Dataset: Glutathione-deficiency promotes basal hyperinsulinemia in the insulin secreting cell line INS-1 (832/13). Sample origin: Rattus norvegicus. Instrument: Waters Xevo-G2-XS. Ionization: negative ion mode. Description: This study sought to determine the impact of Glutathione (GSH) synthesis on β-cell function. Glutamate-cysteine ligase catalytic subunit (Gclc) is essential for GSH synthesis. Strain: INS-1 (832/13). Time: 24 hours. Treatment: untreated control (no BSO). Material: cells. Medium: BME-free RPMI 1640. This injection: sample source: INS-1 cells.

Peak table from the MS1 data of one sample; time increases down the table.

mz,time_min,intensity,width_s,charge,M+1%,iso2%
212.223,10.00,3.3e4,37,-,-,-
96.976,10.07,1.7e4,25,-,-,-
242.104,10.07,7.1e3,4,-,-,-
140.998,10.07,5.8e3,35,-,-,-
268.132,10.07,5.6e3,1,-,-,-
77.968,10.07,9.5e3,30,-,-,-
120.017,10.07,9.5e3,34,-,-,-
166.982,10.07,5.8e3,10,-,-,-
221.031,10.08,3.6e4,7,-,-,-
173.956,10.08,1.7e4,19,-,-,-
174.953,10.08,1.4e4,20,-,-,-
242.101,10.08,7.4e3,4,-,-,-
280.996,10.08,6.2e3,11,-,-,-
178.983,10.08,3.5e4,27,1,12,10
95.978,10.09,2.3e4,28,-,-,-
232.925,10.11,4.8e4,5,-,-,-
78.960,10.11,8.6e3,24,-,-,-
292.891,10.11,6.8e3,16,-,-,-
234.920,10.11,5.7e3,4,-,-,-
257.960,10.12,5.6e3,6,-,-,-
242.101,10.13,6.8e3,3,-,-,-
221.028,10.14,2.9e4,3,-,-,-
269.246,10.21,9.5e3,8,-,-,-
269.249,10.21,9.3e3,10,-,-,-
269.246,10.28,8.3e3,3,-,-,-
254.983,10.29,8.5e3,39,-,-,-
426.020,10.30,7.7e3,22,-,-,-
248.079,10.30,5.8e3,11,-,-,-
269.246,10.39,7.2e3,3,-,-,-
221.031,10.40,1.4e4,8,-,-,-
269.249,10.42,6.5e3,6,-,-,-
256.962,10.44,1.6e4,4,-,-,-
269.246,10.50,6.3e3,3,-,-,-
232.922,10.53,2.3e4,3,-,-,-
256.958,10.54,1.5e4,3,-,-,-
269.249,10.57,5.9e3,3,-,-,-
232.922,10.62,2.5e4,4,-,-,-
325.366,10.62,8.6e3,67,1,16,-
221.031,10.65,1.3e4,4,-,-,-
269.246,10.67,6.9e3,10,-,-,-
242.101,10.67,5.7e3,12,-,-,-
265.146,10.68,1.2e4,45,-,-,-
221.031,10.76,1.1e4,12,-,-,-
269.246,10.77,7.0e3,4,-,-,-
256.962,10.81,1.4e4,9,-,-,-
282.251,10.88,1.0e4,56,-,-,-
269.249,10.89,7.1e3,4,-,-,-
269.249,10.95,7.5e3,3,-,-,-
269.246,10.95,7.4e3,10,-,-,-
256.958,10.97,1.4e4,3,-,-,-
221.031,11.08,8.3e3,28,-,-,-
269.249,11.09,6.7e3,4,-,-,-
269.246,11.17,6.4e3,4,1,22,-
282.254,11.24,8.9e3,5,-,-,-
269.246,11.32,6.7e3,9,1,20,-
269.246,11.41,6.7e3,3,1,22,-
269.249,11.49,6.7e3,8,-,-,-
248.079,11.50,5.6e3,8,-,-,-
256.958,11.57,2.5e4,5,-,-,-
221.028,11.57,7.9e3,5,-,-,-
232.922,11.57,4.6e4,5,-,-,-
269.246,11.60,6.6e3,4,-,-,-
282.251,11.60,9.6e3,7,-,-,-
221.031,11.61,8.0e3,5,-,-,-
234.923,11.63,6.9e3,34,-,-,-
221.028,11.66,7.7e3,2,-,-,-
269.249,11.67,6.8e3,5,-,-,-
221.031,11.68,8.5e3,2,-,-,-
269.246,11.68,6.6e3,2,-,-,-
269.249,11.77,6.7e3,3,-,-,-
